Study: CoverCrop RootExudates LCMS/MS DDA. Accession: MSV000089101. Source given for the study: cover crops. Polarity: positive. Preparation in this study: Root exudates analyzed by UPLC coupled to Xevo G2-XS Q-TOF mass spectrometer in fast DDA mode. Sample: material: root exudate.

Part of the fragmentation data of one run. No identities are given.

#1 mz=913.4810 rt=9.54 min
-----
[443.1804 40]
[575.5738 40]
[618.3074 37]
[643.3459 41]
[666.4006 37]
[672.3749 57]
[721.3159 32]
[736.7168 34]
[767.0935 47]
[768.3447 32]
[768.4059 34]
[792.3023 44]
[834.3077 38]
[838.2698 46]
[868.3467 49]
[871.9714 38]
[910.9303 37]
[913.4732 999]
-----

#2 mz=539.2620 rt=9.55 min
-----
[135.1190 709]
[145.0586 569]
[238.1230 816]
[255.1324 526]
[401.0317 999]
[419.3053 451]
[453.2241 440]
-----

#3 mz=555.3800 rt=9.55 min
-----
[73.0695 168]
[89.0618 999]
[133.0848 508]
[133.0928 605]
[147.1298 219]
[163.1145 168]
[166.1277 133]
[175.1051 275]
[177.1072 214]
[177.1176 535]
[178.1236 194]
[301.0657 184]
[327.1929 209]
[424.2026 189]
[493.0075 148]
[514.3129 301]
[515.3426 290]
[528.4548 168]
-----

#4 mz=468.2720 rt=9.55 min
-----
[97.0487 204]
[154.0319 204]
[175.1144 219]
[177.1157 190]
[223.1537 241]
[225.0945 219]
[260.9872 277]
[293.1801 379]
[303.1093 190]
[324.2977 204]
[363.8857 241]
[387.1616 204]
[405.2179 197]
[405.2807 299]
[427.2273 999]
[431.7592 219]
[450.4439 204]
[451.1966 219]
-----

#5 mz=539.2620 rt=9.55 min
-----
[477.4050 569]
[499.3250 624]
[499.3558 999]
[522.3237 943]
-----

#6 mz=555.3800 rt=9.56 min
-----
[89.0596 531]
[89.0654 236]
[133.0750 221]
[133.0875 999]
[155.0205 300]
[177.1116 280]
[277.1720 256]
[291.1899 153]
[335.1268 236]
[379.3094 162]
[412.3008 177]
[439.1779 162]
[453.1916 315]
[457.2185 315]
[470.9685 153]
[475.0911 177]
[488.7212 143]
[538.4036 153]
-----

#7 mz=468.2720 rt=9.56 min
-----
[59.0544 450]
[93.0680 516]
[109.0692 783]
[117.0923 683]
[119.0910 599]
[125.1006 999]
[157.1112 832]
[267.1589 783]
[285.1609 483]
[285.2255 633]
[297.0988 450]
[317.1722 616]
[345.1396 999]
[389.2898 583]
[427.2022 466]
[427.2136 810]
[450.3626 633]
[451.3191 450]
-----

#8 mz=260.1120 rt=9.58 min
-----
[136.9344 46]
[150.9278 32]
[200.0476 36]
[202.0781 41]
[227.0861 39]
[230.0959 32]
[244.1110 55]
[245.0457 46]
[245.1187 999]
[245.1348 170]
[246.0513 33]
[246.1249 358]
[258.1369 130]
-----

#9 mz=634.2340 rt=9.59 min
-----
[229.8193 126]
[281.0896 117]
[367.1375 161]
[367.1527 185]
[368.1517 188]
[453.1809 221]
[453.6818 171]
[471.1938 135]
[479.2914 121]
[508.3429 138]
[539.2007 198]
[540.2094 233]
[548.2068 121]
[548.2268 145]
[549.2119 157]
[591.2250 141]
[591.7344 128]
[634.2323 999]
-----

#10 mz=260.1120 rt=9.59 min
-----
[91.0544 38]
[121.1014 36]
[135.0820 51]
[136.9301 28]
[137.0479 36]
[220.1120 29]
[230.0942 32]
[245.1214 999]
[246.1163 29]
[246.1270 54]
[258.1328 72]
-----

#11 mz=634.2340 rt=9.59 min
-----
[281.0972 396]
[299.1269 763]
[367.1388 980]
[379.1653 443]
[423.2545 537]
[453.1626 405]
[474.1609 358]
[496.1685 424]
[534.2599 358]
[539.1967 349]
[539.2158 999]
[539.6917 349]
[539.7111 415]
[549.2234 396]
[578.0369 377]
[582.2155 367]
[592.2261 367]
[625.2510 753]
-----

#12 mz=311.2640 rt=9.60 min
-----
[79.0504 302]
[81.0716 953]
[95.0849 999]
[109.1077 349]
[161.1025 697]
[183.0516 500]
[195.1212 395]
[200.2094 441]
[230.1953 325]
[231.0687 360]
[240.1790 569]
[249.0738 441]
[269.1950 314]
[271.2184 964]
[284.2166 743]
[294.1520 999]
[295.1489 383]
[296.0655 349]
-----

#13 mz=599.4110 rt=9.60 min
-----
[89.0595 875]
[133.0807 999]
[133.0896 761]
[206.0580 365]
[227.2019 352]
[273.2379 313]
[394.1151 352]
[413.2114 378]
[457.7766 326]
[480.3242 639]
[481.2531 313]
[509.1123 482]
[509.2411 326]
[512.4322 456]
[539.2719 834]
[541.3055 456]
[559.2490 991]
[596.3735 378]
-----

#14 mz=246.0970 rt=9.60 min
-----
[72.9662 72]
[96.9839 30]
[124.0854 416]
[133.1056 103]
[148.0875 120]
[148.0950 46]
[149.1288 31]
[177.1007 38]
[192.0950 31]
[202.0873 36]
[204.0914 31]
[206.1069 60]
[218.0673 32]
[230.0988 180]
[231.1086 999]
[232.1093 129]
[232.1205 86]
[244.1062 49]
-----

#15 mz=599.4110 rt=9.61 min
-----
[89.0607 999]
[117.9584 263]
[131.0746 340]
[133.0824 661]
[141.1749 692]
[253.1284 263]
[281.1584 274]
[321.2298 538]
[353.1368 318]
[353.1656 318]
[370.1842 362]
[469.2854 406]
[483.2616 307]
[496.5452 263]
[501.3036 384]
[512.2383 747]
[565.3421 329]
[570.2646 373]
-----

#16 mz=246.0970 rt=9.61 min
-----
[79.0552 50]
[83.0641 45]
[93.0697 61]
[109.0642 43]
[121.1081 64]
[124.0883 486]
[145.0665 50]
[190.0789 137]
[191.0736 42]
[200.1332 80]
[204.0929 72]
[229.0953 64]
[230.0957 301]
[231.0842 45]
[231.1081 999]
[231.1311 53]
[232.1074 140]
[232.1252 71]
-----

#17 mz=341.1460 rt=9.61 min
-----
[169.1018 304]
[171.0876 289]
[179.0834 203]
[183.1186 234]
[193.0991 577]
[193.1100 438]
[195.1175 267]
[206.1128 279]
[207.1183 999]
[211.1109 243]
[221.0936 234]
[221.1311 371]
[231.1200 234]
[235.1500 988]
[249.1261 367]
[253.1555 283]
[263.1420 535]
[281.1519 400]
-----

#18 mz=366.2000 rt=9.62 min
-----
[112.1180 275]
[114.1311 296]
[131.0914 510]
[143.0842 234]
[157.0302 550]
[171.0431 265]
[174.1309 377]
[185.0232 265]
[209.1206 377]
[226.0924 245]
[246.1332 245]
[267.2119 581]
[270.0022 561]
[279.1625 479]
[309.1619 347]
[325.2219 999]
[348.2946 306]
[349.2866 316]
-----

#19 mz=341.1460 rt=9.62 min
-----
[105.0691 236]
[143.0820 225]
[171.0828 285]
[179.0862 444]
[193.1014 999]
[207.1185 800]
[211.1161 266]
[221.0982 461]
[221.1335 338]
[234.1058 272]
[235.1534 897]
[249.1259 284]
[249.1417 331]
[253.1537 436]
[263.1495 345]
[277.1274 234]
[281.1523 397]
[301.0767 270]
-----

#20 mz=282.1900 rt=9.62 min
-----
[91.0510 806]
[93.0703 743]
[121.1026 658]
[123.1152 466]
[135.1180 897]
[171.1185 466]
[172.1674 806]
[185.1231 999]
[198.1249 953]
[199.1429 647]
[200.1125 522]
[210.1323 660]
[211.1278 578]
[211.1363 478]
[213.1438 466]
[224.1459 579]
[240.1364 488]
[240.2786 602]
-----

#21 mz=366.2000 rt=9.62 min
-----
[121.1022 137]
[138.0490 146]
[169.1466 119]
[191.1020 137]
[197.0566 151]
[201.9984 155]
[204.9838 141]
[214.1283 151]
[265.0969 155]
[265.1155 132]
[283.1439 178]
[324.9984 155]
[325.1771 119]
[325.2125 999]
[326.1882 128]
[326.2144 260]
[348.1945 119]
[349.2800 132]
-----

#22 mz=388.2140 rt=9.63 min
-----
[53.0391 892]
[83.0539 553]
[91.0580 517]
[105.0003 553]
[147.1128 571]
[151.0979 428]
[163.1565 446]
[198.0842 589]
[217.0444 446]
[223.8405 695]
[241.1630 589]
[273.1943 517]
[297.1841 517]
[302.2506 999]
[305.8931 782]
[338.0672 500]
[347.2079 713]
[388.2085 464]
-----

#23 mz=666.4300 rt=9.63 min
-----
[108.9220 942]
[283.1187 713]
[345.1470 999]
[369.3104 799]
[389.0328 771]
[429.2852 913]
[500.1606 913]
[503.2731 942]
[506.1983 828]
[524.2631 970]
[547.4424 999]
[562.2038 857]
[562.8045 742]
[591.1257 685]
[607.3375 742]
[631.0997 913]
[639.7606 970]
[649.3555 913]
-----

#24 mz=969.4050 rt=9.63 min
-----
[137.0209 8]
[331.1857 8]
[407.0367 13]
[439.2844 14]
[571.3261 7]
[649.2763 8]
[656.9834 8]
[661.9614 9]
[696.0903 8]
[701.3140 8]
[773.1107 8]
[852.2778 12]
[877.0914 9]
[884.3743 8]
[884.4050 8]
[925.4223 13]
[961.8710 10]
[969.3918 999]
-----

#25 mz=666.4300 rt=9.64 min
-----
[267.1259 621]
[285.1498 999]
[292.0992 732]
[319.2294 710]
[336.0689 599]
[343.3011 799]
[348.2924 644]
[364.1766 577]
[369.1523 599]
[421.0406 666]
[443.2672 555]
[491.0316 621]
[497.7162 577]
[555.3188 621]
[584.3641 599]
[593.3121 577]
[625.1777 732]
[626.4417 555]
-----

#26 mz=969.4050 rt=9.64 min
-----
[89.0627 27]
[165.1307 51]
[251.2405 34]
[359.0408 30]
[421.2350 31]
[561.8976 42]
[566.2418 27]
[678.2639 30]
[683.7850 31]
[685.3268 33]
[771.8303 51]
[793.6818 27]
[794.9039 107]
[803.4335 35]
[810.3361 30]
[851.4463 29]
[916.0657 33]
[969.4135 999]
-----

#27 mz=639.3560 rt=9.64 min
-----
[140.0712 445]
[159.1037 459]
[188.1074 823]
[270.1975 999]
[325.2116 527]
[403.9766 445]
[412.1785 365]
[414.7787 392]
[491.5952 891]
[499.3896 513]
[521.3258 554]
[525.7539 365]
[581.3633 513]
-----

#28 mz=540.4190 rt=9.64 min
-----
[256.1201 559]
[415.2513 385]
[422.1543 403]
[430.2303 348]
[473.3434 394]
[494.3279 623]
[522.4304 999]
-----

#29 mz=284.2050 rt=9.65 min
-----
[91.0591 158]
[129.0710 186]
[131.0941 225]
[151.1545 158]
[160.9943 190]
[171.1052 659]
[172.1243 225]
[197.1386 253]
[198.1292 296]
[199.0814 257]
[200.1125 241]
[212.1412 340]
[213.1500 486]
[228.1360 170]
[243.2442 146]
[266.1868 217]
[268.1239 182]
[284.2042 999]
-----

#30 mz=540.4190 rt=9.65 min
-----
[124.0513 438]
[158.0945 456]
[167.1024 456]
[215.1015 473]
[235.2467 736]
[311.1966 999]
[319.1788 859]
[324.9558 491]
[360.6803 473]
[382.3278 456]
[393.2002 912]
[400.9974 823]
[441.2923 438]
[449.7833 438]
[456.2124 438]
[471.1696 456]
[537.5280 876]
-----

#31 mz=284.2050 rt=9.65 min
-----
[95.0833 230]
[109.0308 140]
[129.0668 152]
[138.1007 169]
[171.1064 353]
[172.1107 255]
[184.1272 140]
[185.1206 319]
[198.1304 490]
[200.1018 148]
[202.1206 156]
[212.1458 156]
[213.1569 239]
[227.1658 272]
[238.2646 136]
[240.1784 206]
[266.2005 259]
[284.2012 999]
-----

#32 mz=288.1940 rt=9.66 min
-----
[106.0748 342]
[121.0955 533]
[133.1061 383]
[135.1117 350]
[135.1171 462]
[149.1365 410]
[152.1169 944]
[161.0602 328]
[164.0864 561]
[166.8948 410]
[173.0414 287]
[191.1086 561]
[208.9849 301]
[215.1814 397]
[232.1072 342]
[234.8384 451]
[243.1216 342]
[271.1039 999]
-----

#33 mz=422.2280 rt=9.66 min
-----
[221.1324 220]
[235.1480 198]
[239.1377 405]
[239.1472 392]
[249.1282 430]
[253.1596 492]
[263.1349 267]
[263.1467 225]
[267.1389 999]
[277.1238 407]
[281.1520 795]
[281.1615 265]
[295.1684 200]
[299.1631 242]
[341.1667 426]
[341.1812 315]
[360.6512 452]
[361.1537 213]
-----

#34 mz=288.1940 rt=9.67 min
-----
[80.0469 238]
[93.0714 247]
[99.0636 438]
[103.0542 238]
[122.9787 343]
[123.0354 314]
[148.0818 238]
[149.0681 276]
[161.1239 323]
[171.0288 238]
[175.1476 333]
[181.1020 380]
[192.1236 219]
[201.1615 247]
[223.0672 352]
[246.0524 228]
[246.0962 238]
[255.1150 999]
-----

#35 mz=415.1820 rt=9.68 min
-----
[157.0064 450]
[177.1642 470]
[283.1048 588]
[291.1696 450]
[299.1791 490]
[311.2140 588]
[333.2485 470]
[334.2516 490]
[334.2669 999]
[334.2928 509]
[334.8544 529]
[374.1809 783]
[375.1915 470]
[379.2557 881]
[381.3206 509]
[398.2340 725]
[409.1995 470]
[413.1962 744]
-----

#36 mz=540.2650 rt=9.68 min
-----
[102.0674 369]
[136.0874 504]
[144.0782 708]
[148.1173 320]
[153.0917 252]
[203.8976 252]
[261.0031 340]
[292.3125 999]
[322.3186 252]
[371.0374 495]
[371.1635 242]
[378.3957 495]
[423.1438 640]
[480.2393 242]
[499.6822 242]
[506.8102 349]
[523.3584 669]
[530.1385 242]
-----

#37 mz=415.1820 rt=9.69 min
-----
[91.0585 999]
[119.0900 356]
[137.1322 342]
[139.0376 356]
[147.0852 451]
[175.0135 356]
[204.1412 369]
[205.0539 328]
[213.0432 315]
[216.9868 342]
[279.1371 328]
[279.2233 643]
[282.2859 493]
[292.0921 315]
[315.2184 328]
[317.6871 369]
[334.8441 383]
[351.1270 328]
-----

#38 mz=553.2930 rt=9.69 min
-----
[112.1090 391]
[174.1071 898]
[194.1543 391]
[252.9635 391]
[255.1095 405]
[271.2220 608]
[296.8123 348]
[305.1613 391]
[343.2625 348]
[369.2039 999]
[380.7557 362]
[401.8011 449]
[436.2197 579]
[445.8098 377]
[488.8093 695]
[499.3507 391]
[507.2024 377]
[508.2167 377]
-----

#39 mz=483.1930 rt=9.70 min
-----
[107.0457 74]
[107.0538 79]
[135.0808 999]
[136.0890 34]
[139.0788 33]
[158.0869 38]
[225.1753 66]
[227.2642 50]
[293.1940 81]
[297.0802 45]
[358.2458 37]
[359.2375 40]
[424.1937 44]
[424.2060 126]
[436.1488 43]
[467.2626 40]
[468.1823 152]
[469.2064 38]
-----

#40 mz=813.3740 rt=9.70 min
-----
[135.0816 999]
[136.0841 51]
[679.3102 70]
[682.0011 27]
[813.3798 217]
-----

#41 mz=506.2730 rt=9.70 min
-----
[89.0639 785]
[100.1193 628]
[112.1174 528]
[146.0911 542]
[149.0288 542]
[179.1307 714]
[199.0238 542]
[209.1381 500]
[356.1948 557]
[384.1188 642]
[424.1426 891]
[428.2912 528]
[440.2495 699]
[464.2169 485]
[474.2916 799]
[476.7784 642]
[484.2761 999]
[506.2703 942]
-----

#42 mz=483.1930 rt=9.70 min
-----
[95.0534 64]
[99.0884 45]
[107.0474 100]
[107.0521 78]
[107.0579 60]
[135.0813 999]
[136.0795 129]
[175.0895 45]
[214.0999 51]
[301.2503 46]
[345.1837 73]
[349.2229 50]
[358.2379 85]
[425.1855 61]
[442.3007 103]
[443.2793 52]
[465.2898 47]
[468.1868 150]
-----

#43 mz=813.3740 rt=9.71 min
-----
[135.0813 999]
[136.0833 64]
[493.2449 27]
[494.2501 31]
[523.2408 26]
[553.5486 24]
[650.2953 81]
[679.3048 65]
[813.3853 151]
-----

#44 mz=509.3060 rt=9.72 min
-----
[133.0871 441]
[211.1013 253]
[221.1391 376]
[223.1407 329]
[231.1461 329]
[239.1852 335]
[295.1381 352]
[319.1632 376]
[319.1844 235]
[322.2574 423]
[336.1725 229]
[351.1973 231]
[365.1742 999]
[369.2055 751]
[369.2167 341]
[424.1479 253]
[469.3241 276]
[492.3220 470]
-----

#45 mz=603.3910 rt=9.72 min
-----
[89.0638 479]
[113.1415 192]
[121.0612 190]
[121.0674 185]
[131.0701 210]
[133.0851 999]
[135.0857 148]
[147.0745 153]
[148.0867 163]
[165.0936 229]
[177.1077 225]
[177.1212 375]
[233.1902 299]
[277.2151 625]
[292.1866 175]
[292.2013 215]
[424.2701 145]
[572.8270 195]
-----

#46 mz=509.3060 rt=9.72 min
-----
[113.0621 309]
[143.1051 412]
[231.1379 402]
[291.1818 356]
[293.1642 356]
[319.1699 935]
[319.1823 473]
[322.2624 365]
[347.1817 449]
[365.1748 999]
[365.1914 985]
[369.2003 479]
[369.8156 412]
[397.2100 398]
[401.2546 346]
[427.1493 350]
[449.2654 346]
[468.2353 327]
-----

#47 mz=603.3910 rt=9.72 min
-----
[87.0504 189]
[89.0623 493]
[90.0639 134]
[121.0604 189]
[133.0870 681]
[147.0875 223]
[165.0923 202]
[209.1142 146]
[210.0000 158]
[233.1830 160]
[233.1971 199]
[277.2159 999]
[278.2287 138]
[292.1901 126]
[309.1248 117]
[491.3046 187]
[516.1767 209]
[581.8200 117]
-----

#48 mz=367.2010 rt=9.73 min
-----
[156.1389 105]
[165.1126 174]
[181.0329 184]
[191.0912 999]
[193.1049 99]
[195.0796 122]
[207.0632 138]
[219.0797 237]
[225.0579 115]
[237.0938 181]
[255.1046 543]
[255.1172 201]
[311.1661 662]
[311.1898 102]
[312.1898 303]
[327.1523 309]
[327.1842 132]
[337.3260 395]
-----

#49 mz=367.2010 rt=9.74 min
-----
[135.0231 230]
[139.0190 171]
[153.0405 288]
[177.0716 203]
[181.0310 180]
[191.0854 495]
[191.1004 366]
[192.0914 218]
[237.0862 189]
[255.1065 742]
[281.1858 162]
[285.0993 162]
[311.1712 999]
[312.1675 166]
[322.2154 508]
[327.1398 203]
[335.1951 194]
[367.1973 257]
-----

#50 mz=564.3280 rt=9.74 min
-----
[89.0659 596]
[102.0708 802]
[133.0864 999]
[431.3132 723]
[462.5517 605]
[477.0563 565]
-----

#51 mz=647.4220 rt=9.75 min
-----
[89.0587 391]
[89.0635 108]
[121.0659 295]
[133.0871 999]
[133.0950 191]
[165.0867 185]
[177.1095 197]
[177.1263 163]
[199.1237 141]
[211.1258 113]
[221.1391 174]
[233.1965 201]
[259.2036 124]
[259.2153 108]
[277.2189 880]
[277.2337 270]
[601.8210 130]
[647.4141 221]
-----

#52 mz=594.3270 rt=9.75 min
-----
[102.0687 651]
[133.0904 999]
[140.0795 372]
[155.0968 500]
[177.1148 442]
[253.2711 476]
[278.1566 453]
[312.9936 325]
[319.0175 290]
[353.1491 360]
[416.2419 349]
[425.7636 569]
[460.1104 314]
[485.0889 430]
[486.1625 430]
[490.2951 302]
[495.2406 325]
[521.3195 314]
-----

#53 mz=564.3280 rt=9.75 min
-----
[89.0580 567]
[120.0522 527]
[289.2077 405]
[352.1906 405]
[371.1774 405]
[386.6700 378]
[409.2197 999]
[471.2340 378]
[488.1815 689]
[519.0982 392]
[519.3268 729]
[524.3172 702]
-----

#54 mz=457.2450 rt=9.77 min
-----
[95.0917 397]
[116.0720 201]
[139.1144 176]
[139.1200 316]
[205.8943 170]
[215.1860 201]
[224.1689 164]
[228.2300 254]
[236.1706 191]
[261.2256 323]
[274.1547 175]
[285.1347 170]
[306.2048 164]
[323.2690 217]
[386.2491 154]
[399.1811 999]
[411.3130 170]
[418.0939 154]
-----

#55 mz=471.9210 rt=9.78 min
-----
[83.0927 361]
[107.0927 999]
[195.1236 391]
[243.1428 278]
[265.8702 268]
[269.1449 474]
[335.2220 288]
[345.3571 577]
[349.1671 793]
[359.9723 299]
[362.8470 268]
[371.1693 432]
[390.1874 256]
[391.2053 329]
[409.2042 268]
[431.2158 278]
[443.2933 329]
[453.2233 422]
-----

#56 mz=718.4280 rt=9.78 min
-----
[124.0822 10]
[135.0794 11]
[319.2241 12]
[455.1819 8]
[457.1359 10]
[495.1682 7]
[496.6922 20]
[497.7274 7]
[581.1661 9]
[631.9498 8]
[637.4070 11]
[637.6609 10]
[651.3621 16]
[674.3612 8]
[689.2707 10]
[697.4906 8]
[706.7131 10]
[718.4381 999]
-----

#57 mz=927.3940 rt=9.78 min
-----
[135.0788 7]
[219.1290 8]
[523.9747 10]
[552.3250 9]
[571.2996 10]
[725.4907 8]
[751.4635 13]
[762.3964 8]
[769.4360 10]
[793.3246 70]
[794.3205 27]
[806.8470 16]
[857.9235 10]
[860.6077 9]
[883.3291 7]
[892.5343 10]
[911.5220 13]
[927.3907 999]
-----

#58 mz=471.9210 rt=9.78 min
-----
[121.1030 432]
[243.1501 184]
[266.1733 184]
[287.0596 356]
[301.1400 235]
[331.1590 229]
[336.2306 350]
[349.1493 267]
[349.1717 348]
[349.1855 286]
[390.1913 999]
[397.1874 184]
[411.2695 260]
[413.1988 229]
[421.2044 197]
[431.7707 254]
[432.2816 292]
[433.1790 229]
-----

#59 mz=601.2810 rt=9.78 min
-----
[123.0397 145]
[201.1737 98]
[210.0854 999]
[210.0972 421]
[242.0766 94]
[309.1360 279]
[319.2325 166]
[321.2611 117]
[328.1094 84]
[334.0699 84]
[340.1541 124]
[497.3322 124]
[501.2493 114]
[542.3815 117]
[560.2239 117]
[561.4232 127]
[579.6962 94]
[589.2375 98]
-----

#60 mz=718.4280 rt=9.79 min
-----
[87.0421 247]
[124.0795 284]
[146.0981 367]
[177.1181 394]
[243.1499 229]
[283.2346 238]
[310.1819 238]
[335.3102 293]
[477.2907 999]
[517.2606 568]
[578.9165 330]
[583.2558 229]
[612.5605 229]
[623.0803 339]
[636.7382 229]
[642.0703 257]
[680.2150 302]
[698.2958 321]
-----

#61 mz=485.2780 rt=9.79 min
-----
[111.1204 728]
[133.0840 999]
[162.0438 457]
[201.1312 406]
[260.1644 406]
[273.1590 508]
[279.1884 491]
[319.1925 660]
[331.1840 423]
[351.1474 423]
[399.1748 406]
[421.2596 999]
[422.2280 660]
[429.2309 999]
[451.0556 559]
[456.2635 694]
[456.2888 593]
[465.1251 491]
-----

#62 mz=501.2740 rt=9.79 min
-----
[110.0270 454]
[167.0094 231]
[184.0808 256]
[204.1515 314]
[214.1021 306]
[261.1446 231]
[269.1374 380]
[292.1576 281]
[305.1900 240]
[368.1985 231]
[380.7583 578]
[381.2000 339]
[385.2555 223]
[396.2503 999]
[417.2357 231]
[423.3396 372]
[460.3452 231]
[486.2875 314]
-----

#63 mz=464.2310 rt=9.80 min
-----
[83.0875 442]
[149.0645 540]
[155.1003 393]
[177.1145 393]
[177.1671 524]
[193.2010 606]
[213.1882 491]
[222.1216 426]
[239.1264 999]
[323.1591 442]
[362.2820 786]
[383.1582 410]
[383.3155 475]
[407.1940 442]
[429.2955 737]
[434.7473 459]
[447.2846 540]
[449.1837 491]
-----

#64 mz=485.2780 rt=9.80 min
-----
[100.1148 634]
[100.9227 595]
[102.1295 576]
[112.8994 500]
[144.0776 941]
[145.1018 864]
[183.0611 480]
[187.1167 480]
[191.0749 691]
[266.1687 653]
[274.1665 999]
[284.0674 653]
[311.3009 653]
[325.2307 461]
[337.2348 730]
[344.2180 423]
[391.2164 653]
[425.0147 461]
-----

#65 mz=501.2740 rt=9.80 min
-----
[135.0758 248]
[165.1325 327]
[175.1550 316]
[179.1137 316]
[210.0868 999]
[224.0101 259]
[247.1580 553]
[270.1288 271]
[331.1736 305]
[334.1562 451]
[350.1201 327]
[359.2165 271]
[364.1331 395]
[377.1638 293]
[378.0076 282]
[414.2693 327]
[441.4266 350]
[463.0714 282]
-----

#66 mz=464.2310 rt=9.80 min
-----
[176.0704 845]
[177.1083 788]
[191.1164 577]
[199.1426 538]
[257.0869 692]
[278.1094 672]
[297.1601 749]
[336.2373 519]
[382.2385 538]
[382.9251 692]
[383.1565 788]
[405.3257 999]
[424.2496 634]
[425.0338 519]
[435.2535 942]
[446.3120 980]
[448.4327 519]
[464.2250 615]
-----

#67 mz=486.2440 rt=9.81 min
-----
[89.0679 409]
[100.9915 211]
[133.0918 999]
[211.0928 249]
[353.6741 173]
[365.1457 588]
[371.1659 480]
[372.1560 173]
[372.4053 211]
[379.1667 256]
[405.1584 185]
[440.1825 185]
[442.2433 179]
[445.3045 269]
[446.1923 185]
[446.2971 307]
[456.7742 352]
[464.7475 217]
-----

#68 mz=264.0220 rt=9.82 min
-----
[81.0712 293]
[109.0705 279]
[166.1206 194]
[191.0060 255]
[207.0330 999]
[208.0254 146]
[208.0354 222]
[209.0197 180]
[220.1172 229]
[221.1196 798]
[222.1299 377]
[222.1398 195]
[223.1391 155]
[223.9830 289]
[235.1369 205]
[249.0604 515]
[249.0788 226]
[249.1512 427]
-----

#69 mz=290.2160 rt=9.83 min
-----
[95.0874 510]
[108.0848 595]
[129.0204 467]
[133.1004 510]
[135.0840 807]
[138.0997 595]
[152.1019 638]
[176.0555 510]
[187.0716 680]
[208.1156 510]
[219.1186 999]
[221.1329 531]
[232.2077 616]
[246.1812 616]
[247.1465 786]
[262.1461 510]
[273.2105 744]
[284.9297 489]
-----

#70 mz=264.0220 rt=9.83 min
-----
[95.0840 146]
[107.0891 214]
[109.1056 248]
[121.1017 184]
[137.1333 210]
[194.1095 221]
[204.0962 191]
[206.1173 232]
[207.0359 999]
[208.0300 371]
[220.1191 300]
[221.1213 709]
[231.1148 157]
[234.1349 188]
[235.1262 217]
[249.0530 167]
[249.0650 553]
[250.0673 166]
-----

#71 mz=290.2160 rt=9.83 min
-----
[69.0724 999]
[93.0717 452]
[135.0276 490]
[135.0552 490]
[138.9215 452]
[140.0645 565]
[149.1377 452]
[152.1145 509]
[162.9429 546]
[176.0669 471]
[213.1635 433]
[213.2215 923]
[248.1413 565]
[248.9924 754]
[264.1697 471]
[275.1749 585]
[276.1057 565]
[276.1257 452]
-----

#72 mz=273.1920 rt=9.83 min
-----
[55.0576 423]
[95.0855 470]
[105.0691 999]
[127.0582 658]
[128.0581 552]
[137.8899 388]
[145.0684 306]
[147.0173 317]
[157.1091 317]
[160.0594 376]
[162.1374 364]
[171.1219 787]
[174.0570 470]
[215.0932 470]
[231.1324 799]
[243.1272 458]
[258.1447 552]
[259.1381 729]
-----

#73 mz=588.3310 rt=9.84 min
-----
[80.9515 307]
[175.0719 384]
[211.1078 477]
[240.1040 369]
[272.1678 384]
[352.2031 323]
[359.2095 630]
[380.2536 461]
[410.1596 661]
[416.1206 461]
[457.3023 999]
[465.9792 323]
[469.3706 492]
[500.7996 353]
[520.6663 492]
[566.8281 323]
[570.3649 538]
[570.3881 523]
-----

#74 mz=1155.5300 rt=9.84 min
-----
[270.0531 25]
[664.2396 46]
[679.0233 36]
[703.2987 32]
[784.1232 26]
[784.9039 34]
[808.2783 55]
[856.0893 25]
[903.8323 35]
[967.3881 31]
[1010.5672 60]
[1022.4489 40]
[1071.7780 26]
[1073.5392 26]
[1109.7717 30]
[1126.8265 26]
[1137.2999 26]
[1155.5298 999]
-----
